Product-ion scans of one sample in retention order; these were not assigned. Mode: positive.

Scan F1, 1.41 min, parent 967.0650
154.9973:8 163.0783:7 227.9267:17 228.9085:6 256.9170:7 304.9819:7 319.9302:7 387.1508:6 392.8530:7 410.4564:7 623.8335:7 789.9799:9 922.0162:100 923.0109:13

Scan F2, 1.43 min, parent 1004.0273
84.9598:12 136.9288:11 229.9167:19 251.9195:12 389.0535:11 401.3311:13 414.8625:12 457.6894:15 480.4903:12 514.4371:10 789.9894:16 813.4376:11 943.9824:100 945.0025:15

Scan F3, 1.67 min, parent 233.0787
84.9592:66 125.9849:28 137.0628:12 144.0004:30 145.0167:18 162.9680:11 162.9977:20 163.0240:11 172.9659:11 181.0468:13 194.9999:13 209.0647:20 227.0367:11 233.0814:100

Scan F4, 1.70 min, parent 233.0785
84.9592:77 117.0056:20 122.9824:17 125.9859:22 144.9534:14 146.9964:14 162.0052:56 162.9668:15 163.0296:24 190.9664:14 192.9518:14 208.0723:15 231.0027:15 233.0820:100

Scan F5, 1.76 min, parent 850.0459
212.9258:4 228.9128:4 245.9367:11 247.9011:4 248.9145:4 250.9185:6 266.9115:4 543.9736:10 563.9648:4 583.9881:5 675.9777:7 807.7506:5 808.0014:100 809.0040:18

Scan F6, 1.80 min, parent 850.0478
175.9911:3 212.9123:4 227.9237:6 245.9383:11 319.9306:4 328.9561:3 337.9500:3 451.9538:3 543.9660:3 563.9567:3 694.0031:3 808.0027:100 809.0065:14 850.0473:14

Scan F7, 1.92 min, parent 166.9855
84.9597:100 86.0597:11 87.0419:11 88.9512:7 99.0275:9 102.9683:10 105.0336:23 109.0652:9 120.0800:18 120.9806:6 126.9981:10 139.0283:16 144.0259:17 163.0278:10

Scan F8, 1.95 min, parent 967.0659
154.9998:10 229.9219:10 247.9335:17 250.9094:18 276.9593:9 321.9382:18 339.9510:13 563.9577:12 657.0738:10 789.9684:10 922.0052:100 922.4286:10 922.9294:10 923.0123:30

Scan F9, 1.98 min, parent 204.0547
84.9595:100 102.9712:24 103.0572:17 120.9440:9 125.9860:10 143.0053:12 143.9976:10 161.9892:9 163.0024:10 163.0311:31 175.0329:11 178.9773:9 179.0930:10 186.9579:10

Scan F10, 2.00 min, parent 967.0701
213.8535:8 227.9314:9 299.9300:13 319.9261:8 320.9152:10 321.9331:10 392.4782:7 467.9631:9 488.0297:15 519.5018:8 801.5058:9 922.0095:100 923.0269:22 923.9832:8

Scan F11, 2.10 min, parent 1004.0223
83.0202:8 84.9627:19 88.1171:13 173.0439:8 418.4922:8 442.0215:7 472.9303:8 543.6111:10 613.3807:9 648.8123:8 833.4072:8 921.9981:8 943.9890:100 944.9904:13

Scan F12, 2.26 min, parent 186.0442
84.9589:100 97.0279:8 97.9655:6 125.9871:13 141.9564:8 143.9940:18 145.0158:7 153.0540:12 154.0597:7 155.1348:7 157.9886:8 162.0134:10 163.9430:8 181.0353:17

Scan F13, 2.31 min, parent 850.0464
226.9171:4 227.9238:8 228.9098:5 230.9318:4 232.9242:4 243.9388:5 248.9162:9 297.9255:5 655.9912:4 675.9837:6 676.9921:6 808.0009:100 809.0010:25 850.0582:10

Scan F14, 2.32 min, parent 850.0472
175.9889:5 225.9298:9 227.9254:12 228.9084:7 241.9614:5 243.9356:6 245.9370:19 246.9182:6 319.9252:9 563.9741:7 675.9741:12 808.0021:100 809.0033:19 850.0372:7

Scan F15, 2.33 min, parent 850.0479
110.0667:4 225.9286:6 227.9285:9 228.9115:6 243.9406:7 244.9274:6 245.9450:9 246.9199:10 299.9305:4 357.9520:4 675.9746:18 808.0025:100 809.0032:19 850.0382:6

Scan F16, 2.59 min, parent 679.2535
149.0536:9 216.9373:12 241.9051:12 249.8910:10 278.8960:10 337.1043:100 338.0984:16 365.1393:83 366.1424:25 405.0233:10 434.9858:12 454.9323:9 527.0062:11 537.4694:11

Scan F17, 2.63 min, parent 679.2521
173.0680:11 179.0012:8 202.8245:7 228.0262:8 337.1078:45 338.1045:26 365.1365:100 366.1435:13 366.1761:9 373.9824:10 393.9477:10 410.9118:10 449.9418:8 633.9962:9

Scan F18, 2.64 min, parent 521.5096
247.9347:35 256.0357:22 376.9245:27 385.2581:23 404.4905:37 442.4677:28 442.4957:23 442.9984:28 451.4828:21 498.4953:56 507.4981:100 507.9942:39 508.4987:21 516.5164:23

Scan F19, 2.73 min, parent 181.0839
79.0557:10 97.9688:34 113.9632:27 123.0413:30 125.0051:13 131.9745:28 138.9777:11 140.9834:13 141.9531:14 149.0603:22 159.9482:16 159.9662:43 160.0442:12 181.0856:100

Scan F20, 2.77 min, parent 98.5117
77.9996:57 82.0638:30 87.0042:100 88.0025:51

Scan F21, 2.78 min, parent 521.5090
149.0144:27 183.9556:23 229.9880:29 247.9418:22 337.1070:26 356.9526:31 395.4852:58 442.4847:96 451.4915:100 451.9890:42 453.4877:27 498.4963:57 507.4956:36 507.9991:28

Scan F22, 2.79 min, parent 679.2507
267.0217:9 288.9462:6 303.0527:6 325.0946:6 337.1009:33 338.1164:9 361.9441:6 362.0489:9 365.1398:100 366.1459:21 394.8686:6 429.9479:7 512.9538:6 597.9685:7

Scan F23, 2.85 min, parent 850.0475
155.9819:3 185.9503:3 226.9205:4 227.9274:9 245.9341:7 246.9174:5 451.9609:5 656.0030:3 675.9758:6 807.8935:4 808.0027:100 809.0016:12 810.0004:5 850.0466:15

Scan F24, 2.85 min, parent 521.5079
166.0337:23 323.0489:17 337.0709:16 337.1071:34 353.0433:26 413.0947:18 442.4986:37 442.7124:23 446.8662:17 451.4923:100 453.9452:18 498.4937:38 498.9961:24 507.4980:61

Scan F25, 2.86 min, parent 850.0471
164.9651:5 212.9146:6 228.9095:8 233.0704:8 236.9600:8 245.9375:10 250.9090:6 471.9534:5 563.9653:5 583.9819:6 675.9810:13 695.9896:5 808.0004:100 809.0090:11

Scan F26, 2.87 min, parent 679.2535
281.0117:12 337.1054:45 338.1011:22 354.9132:13 365.0877:21 365.1391:100 366.1044:12 367.1324:19 466.5194:11 468.4368:11 477.4312:11 541.9382:13 620.1381:11 637.5389:13

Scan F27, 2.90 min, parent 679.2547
89.0589:5 105.0322:8 162.0493:6 218.1312:5 257.9245:5 315.9629:5 337.0723:8 337.1057:61 338.1104:15 365.1373:100 366.1413:10 367.4351:5 375.2469:5 527.4633:6

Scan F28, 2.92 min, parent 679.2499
223.0707:11 333.9156:8 337.1040:75 338.1052:9 365.1367:100 366.1351:9 367.1581:8 380.9753:8 442.4129:8 542.0464:8 551.5045:10 551.6041:9 559.3852:8 668.0203:8

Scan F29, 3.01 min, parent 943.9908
166.0778:12 339.9297:11 343.0385:9 344.9999:14 388.4349:17 432.9213:10 446.9935:10 517.4600:9 541.8801:9 552.4314:11 563.8696:9 568.5156:10 791.9146:10 943.9872:100

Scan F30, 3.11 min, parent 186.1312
77.9437:14 84.9592:75 84.9890:16 103.0316:12 109.0644:16 119.0070:19 120.0265:18 144.9976:15 159.9675:22 163.1158:100 164.9851:18 177.0143:15 181.9540:14 183.1223:13

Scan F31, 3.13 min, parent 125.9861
82.0635:11 84.0443:9 84.9590:100 92.0695:4 97.9903:8 102.9606:10 110.9756:8 114.0440:7

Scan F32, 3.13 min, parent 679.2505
156.1016:8 223.0611:7 231.0067:7 253.0265:7 261.0012:12 294.0829:7 312.8386:9 337.1042:43 337.1505:9 338.1085:13 365.1369:100 366.1401:25 368.1407:7 483.1304:7

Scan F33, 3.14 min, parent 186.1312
84.9602:75 123.0796:23 127.0914:34 133.9802:22 139.0470:22 145.1057:70 149.0136:26 153.0200:20 163.1156:100 169.0874:49 177.0820:20 181.1255:28 181.9466:26 183.0182:19

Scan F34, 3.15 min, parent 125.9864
82.0645:7 83.0510:12 84.9595:100 98.9751:9 102.8946:5 102.9660:13 102.9897:15 111.9960:13 113.9649:15 120.9865:11

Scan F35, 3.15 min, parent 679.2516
149.0629:9 190.9479:5 223.0622:5 337.1053:34 338.1093:5 365.1363:100 366.1375:18 407.0044:5 443.2092:4 464.5190:5 566.9812:5 567.7219:5 637.5413:10 638.3600:5

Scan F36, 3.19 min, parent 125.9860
75.0242:8 81.0469:10 82.0622:8 83.0475:10 84.0791:7 84.9603:100 95.0846:6 97.9881:8 102.9715:13 105.0387:7 107.0501:8 110.9750:10 116.9147:5 119.0319:8

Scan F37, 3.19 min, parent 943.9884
127.0464:18 223.0934:18 224.8185:17 230.9805:17 233.9718:18 407.0644:17 427.9616:17 449.7356:18 489.1193:17 495.8972:23 556.1411:17 643.3729:18 829.3367:17 943.9911:100

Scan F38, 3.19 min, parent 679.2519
146.0028:11 227.8677:12 228.0351:11 229.9107:10 320.9229:12 333.9365:10 337.1086:50 338.1120:30 342.1250:13 365.1378:100 366.1450:32 597.9297:14 605.3533:11 624.4757:13

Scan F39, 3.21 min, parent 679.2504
203.8719:13 242.8757:13 280.9924:12 322.8358:10 337.1037:72 338.1187:11 365.1351:100 366.1352:31 407.0703:9 531.9836:9 598.4880:12 607.2720:9 656.0633:10 658.9987:9

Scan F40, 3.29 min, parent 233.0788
79.0226:8 113.9668:7 123.0788:7 131.9732:9 139.0813:9 169.0726:8 170.0360:7 173.0155:10 174.9909:7 200.0989:8 211.1359:8 215.1770:7 219.0166:8 233.0810:100

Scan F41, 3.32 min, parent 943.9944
236.9592:16 295.1653:15 398.9513:11 403.9471:15 421.9776:11 430.9897:14 478.9544:11 496.9103:12 519.8885:11 563.9385:12 739.8516:12 749.3699:10 816.7191:13 943.9880:100

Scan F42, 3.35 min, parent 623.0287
191.9608:38 243.9383:52 245.9374:100 269.9362:52 287.9492:57 290.9290:39 311.9588:33 331.9472:43 349.9593:62 393.9725:53 455.9868:39 475.9957:38 477.9812:41 540.0084:77

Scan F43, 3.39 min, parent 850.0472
175.9865:10 227.9258:11 236.9595:9 245.9404:6 246.9203:6 248.9182:7 317.9391:7 451.9519:6 655.9748:6 675.9880:21 807.8826:7 808.0042:100 809.0135:28 810.0051:7

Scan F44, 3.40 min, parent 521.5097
185.9538:35 229.9269:19 261.0713:19 265.0772:22 283.0163:23 327.0093:25 337.1062:39 360.9293:23 404.9884:19 442.4799:64 451.4859:100 460.9920:36 498.4756:24 507.5043:50

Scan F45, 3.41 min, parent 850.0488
245.9322:9 246.9165:9 247.9343:10 250.9162:6 299.9267:10 317.9366:7 563.9628:6 655.9727:11 675.9812:10 676.9877:6 807.9299:6 808.0037:100 809.0043:19 850.0490:12

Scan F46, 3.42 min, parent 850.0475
212.9114:11 227.9292:11 228.9105:17 247.9329:9 288.0001:8 339.9455:9 451.9586:18 563.9637:11 570.0134:8 594.0153:11 676.9852:12 808.0020:100 809.0042:15 850.0405:9

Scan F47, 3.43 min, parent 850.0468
212.9139:11 226.9760:5 227.9246:22 228.9102:6 261.9709:8 324.9289:7 339.9474:9 563.9667:7 583.9788:5 655.9760:13 675.9826:17 807.9997:100 809.0085:19 850.0468:9

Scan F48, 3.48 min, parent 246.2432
109.0697:16 124.0857:18 125.0951:10 155.0024:14 163.0970:12 163.1128:18 167.1068:11 183.0276:9 187.0006:18 207.0308:15 209.1375:18 211.0965:15 228.2368:10 246.2454:100

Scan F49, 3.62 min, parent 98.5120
77.9996:13 82.9965:16 85.0223:17 87.0041:80 88.0234:28 94.0287:40 96.0103:100

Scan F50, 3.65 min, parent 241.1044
83.9775:6 105.0338:14 123.0806:6 131.9731:6 133.0492:7 140.0134:6 141.9144:6 157.0172:5 164.0788:6 170.9743:6 171.0707:6 185.0146:6 208.1089:8 241.1045:100

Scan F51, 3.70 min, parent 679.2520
118.0549:8 179.0020:8 247.1753:7 255.1385:7 267.0425:8 285.0640:11 337.1026:39 338.0745:7 365.1360:100 366.1417:30 377.9738:7 541.4697:8 557.0541:12 645.8542:9

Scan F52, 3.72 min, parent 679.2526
205.9222:13 238.9412:11 267.9385:10 323.0024:10 336.8177:10 337.1007:52 338.1081:31 365.1377:100 366.1407:15 367.1429:10 367.2133:11 414.0518:14 591.2065:14 637.5367:11

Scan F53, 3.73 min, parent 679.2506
149.0624:7 216.9382:8 223.0579:10 248.9105:9 282.8661:7 337.1065:52 365.1351:100 366.1358:18 367.1497:8 369.8824:7 498.8430:7 565.4973:8 571.1555:8 610.9681:12

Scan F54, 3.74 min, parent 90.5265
85.0232:47 86.0158:8 88.0235:100

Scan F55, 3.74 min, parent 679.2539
150.8936:6 184.9604:8 311.8623:7 335.0392:7 337.1058:37 338.1120:13 365.0989:6 365.1391:100 366.1365:13 448.9503:8 481.4653:7 502.4438:6 585.5630:8 597.9545:6

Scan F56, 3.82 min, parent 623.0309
206.9721:36 225.9291:29 229.9224:41 243.9404:35 245.9361:83 246.9212:31 247.9306:34 265.9465:29 290.9240:42 373.9677:30 455.9919:31 540.0062:78 558.0167:51 623.0309:100

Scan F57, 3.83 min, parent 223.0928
105.0344:71 112.9931:43 125.0601:48 141.9565:61 142.0013:53 158.0533:70 164.9853:95 165.0938:44 166.0154:42 174.0780:65 180.9974:42 192.0026:100 205.1204:42 209.0101:92

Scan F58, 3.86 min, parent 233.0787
83.0471:8 84.9606:9 105.0308:17 115.0354:7 128.1461:8 140.0040:8 140.9786:7 149.0126:8 155.1121:10 197.0078:9 209.0692:10 210.9545:8 212.0134:8 233.0813:100

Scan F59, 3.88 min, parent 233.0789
105.0336:18 118.9879:13 123.0821:8 132.0656:11 132.1028:10 140.0090:8 145.1067:9 147.0244:8 153.0931:16 160.9956:8 176.9830:7 181.0390:10 197.0118:8 233.0765:100

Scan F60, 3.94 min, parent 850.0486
164.9582:4 227.9252:9 228.9115:6 245.9363:4 248.9120:5 297.9340:4 299.9233:7 431.9468:5 451.9598:4 563.9611:4 675.9951:13 807.9350:7 807.9988:100 809.0006:20

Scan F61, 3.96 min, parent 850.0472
175.9909:8 182.9684:7 212.9129:7 216.9564:6 227.9260:12 236.9569:6 248.9164:8 503.9612:6 543.9583:8 563.9562:6 675.9818:11 808.0013:100 808.9870:12 850.0421:10

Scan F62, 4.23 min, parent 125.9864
81.0680:5 84.9604:100 85.9642:15 97.0759:10 99.1348:11 100.9940:11 108.9139:11 116.9266:6

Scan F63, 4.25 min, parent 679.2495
164.9263:8 252.9525:8 255.0516:8 269.1081:9 289.0027:10 337.1101:46 338.1114:18 365.1384:100 366.1369:26 386.0926:8 425.3510:9 447.4686:8 461.0348:9 599.0006:9

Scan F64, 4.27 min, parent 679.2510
177.9325:19 220.9908:14 320.0020:18 332.9014:14 337.1095:63 338.1082:20 365.1355:100 366.1315:24 429.2295:19 430.0293:17 511.9315:15 513.9790:15 620.0734:19 636.4895:14

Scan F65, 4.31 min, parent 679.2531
120.9984:10 215.0225:9 253.0693:8 254.9116:11 256.9651:8 258.8642:9 295.1442:9 333.9108:9 334.4066:11 337.1041:63 365.1344:100 407.1841:8 438.4153:10 637.5236:10

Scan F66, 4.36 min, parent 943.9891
99.0484:14 238.9248:14 276.9292:13 312.8207:19 337.0672:14 383.9691:24 404.0470:14 447.8979:14 497.5986:19 532.9263:14 653.8799:15 670.8180:17 789.9954:15 943.9893:100

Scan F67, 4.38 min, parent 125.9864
84.9603:100 96.0160:13 102.9696:11 111.0417:9 115.0309:11

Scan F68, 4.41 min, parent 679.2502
160.9848:21 179.0023:26 221.1556:19 232.8712:14 327.0096:17 337.1033:99 365.1328:100 365.1821:21 366.1444:22 367.1397:31 427.0833:18 445.8960:17 476.1912:14 547.0103:20

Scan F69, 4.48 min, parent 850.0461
86.0986:4 125.9809:5 227.9225:6 228.9101:6 245.9365:12 297.9341:7 433.2273:4 451.9543:5 556.9581:5 675.9805:12 808.0046:100 809.0120:22 809.9801:8 850.0345:17

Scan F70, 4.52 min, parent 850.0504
175.9883:4 212.9074:4 228.9097:4 245.9410:4 371.0777:3 432.9619:3 543.9515:3 563.9715:6 675.9798:5 807.9172:7 808.0043:100 808.9978:18 809.9922:4 850.0590:10

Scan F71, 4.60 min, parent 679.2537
79.0532:8 243.1079:8 248.1011:8 252.9731:9 300.8590:10 323.0919:12 337.1017:47 340.9385:8 342.9706:10 345.9427:11 365.1358:100 366.1432:14 386.0240:9 443.1211:8

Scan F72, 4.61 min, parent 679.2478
100.9507:13 171.0145:13 194.8916:12 266.9655:13 337.1027:85 365.1351:100 366.1502:19 434.1025:13 468.8406:15 478.8022:12 562.0388:12 598.5073:14 615.0663:13 625.4178:14

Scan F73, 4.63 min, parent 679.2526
99.9916:12 127.0505:8 208.8513:12 240.0021:9 285.0598:18 337.1082:38 365.1350:100 366.1432:31 489.9767:9 490.1620:11 497.7263:8 518.4825:9 568.5420:12 602.3628:11

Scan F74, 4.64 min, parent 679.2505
155.9868:14 177.9444:15 211.8867:11 240.8824:13 284.9959:12 314.9743:12 337.1067:67 338.1139:17 339.0097:14 361.2094:13 365.1357:100 365.4089:11 366.1480:12 372.9705:13

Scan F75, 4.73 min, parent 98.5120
82.9957:13 85.0229:29 87.0011:52 88.0216:59 95.0115:42 96.0086:100

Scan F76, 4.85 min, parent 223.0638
97.9669:38 101.9482:37 106.0696:61 110.0104:38 115.0407:46 119.0527:37 124.9296:44 137.0118:39 153.0950:44 179.0008:39 191.0015:75 196.9782:48 207.0359:100 209.0113:50

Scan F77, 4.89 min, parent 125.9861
83.0048:6 84.0406:3 84.9597:100 105.0415:6 108.0454:3 109.0672:4

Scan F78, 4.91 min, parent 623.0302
205.9200:29 225.9297:40 227.9228:30 243.9389:23 245.9400:33 247.9338:38 267.9406:22 269.9372:45 289.9389:27 331.9506:23 393.9677:78 455.9861:56 540.0135:42 623.0291:100

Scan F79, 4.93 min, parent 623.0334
182.9686:29 212.9147:35 228.9106:35 245.9390:46 246.9174:33 247.9325:45 269.9341:33 289.9491:39 309.9497:29 331.9550:65 455.9875:50 477.9893:45 539.9981:44 623.0338:100

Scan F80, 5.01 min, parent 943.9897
121.0849:11 168.9825:12 221.1187:15 296.9356:12 352.9992:13 357.1564:12 381.1011:13 435.0913:12 560.5389:12 583.1581:13 688.8718:12 695.3101:18 866.9371:12 943.9902:100

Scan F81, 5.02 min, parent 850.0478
151.9734:5 185.9562:6 212.9140:6 228.9126:8 244.9226:5 248.9130:6 299.9288:6 319.9295:12 507.8626:5 635.9650:6 693.9812:6 808.0006:100 809.0004:15 810.0078:5

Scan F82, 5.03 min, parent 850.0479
210.9168:6 227.9274:9 228.9037:4 245.9350:7 246.9266:6 247.9313:8 248.9138:5 299.9290:7 551.5314:3 675.9752:10 771.9091:3 808.0009:100 809.0058:25 850.0508:17

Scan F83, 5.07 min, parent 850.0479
153.0034:6 228.9135:7 234.9610:8 245.9402:6 246.9213:13 247.9346:5 248.9140:5 265.9510:6 299.9316:10 471.9584:9 563.9605:5 675.9772:17 808.0061:100 810.0003:5

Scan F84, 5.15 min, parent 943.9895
204.0895:9 212.8526:9 232.0219:8 250.9482:12 315.9604:10 337.1055:9 406.9974:8 438.2538:11 551.0687:9 642.8359:9 741.4499:9 816.4725:11 922.0103:9 943.9963:100

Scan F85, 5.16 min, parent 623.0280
186.9664:34 210.9228:29 212.9144:27 225.9382:34 227.9305:29 245.9368:37 247.9333:62 289.9522:40 331.9510:51 393.9738:58 455.9836:37 540.0117:62 558.0200:41 623.0281:100

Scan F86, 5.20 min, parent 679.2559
105.0375:8 117.0045:9 258.9138:8 287.8684:8 291.9636:10 293.0315:12 337.1120:36 338.1045:17 344.9197:9 365.1354:100 365.9274:8 407.0683:9 535.1182:9 608.0086:9

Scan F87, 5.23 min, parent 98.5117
77.9983:33 87.0047:100 88.0219:14 90.9494:9 96.0118:20

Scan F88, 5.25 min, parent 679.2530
165.0713:21 218.9905:19 239.1114:20 240.0650:19 334.8740:20 337.1098:100 338.1116:21 365.1408:79 366.1325:61 383.0763:15 403.2520:17 405.9545:19 491.0397:17 555.0643:16

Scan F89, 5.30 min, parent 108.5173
77.9980:11 85.0054:5 85.0197:8 86.0071:16 86.1142:5 87.0046:100 90.9005:6 94.0274:7 95.0087:8 96.0089:51 105.0154:18

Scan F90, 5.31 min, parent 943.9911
183.0257:10 269.8106:10 299.0039:9 302.9489:9 334.0293:9 371.1603:10 406.1615:14 533.2015:11 607.0609:11 717.6642:11 744.9354:11 865.6848:10 904.9136:9 943.9865:100

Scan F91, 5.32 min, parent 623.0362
225.9341:48 228.9092:46 229.9226:44 243.9415:80 245.9380:41 269.9343:42 285.9473:46 286.9384:44 352.9533:37 413.9763:38 475.9929:36 540.0021:67 558.0132:36 623.0344:100

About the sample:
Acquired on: maXis
Study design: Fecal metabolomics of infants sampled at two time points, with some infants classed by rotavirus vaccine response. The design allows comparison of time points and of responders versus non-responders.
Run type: blank
Data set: CMI - UVA Fecal Metabolomics 10.11.2018
Keywords: CMI, GNPS, Fecal, Metabolomics
Accession: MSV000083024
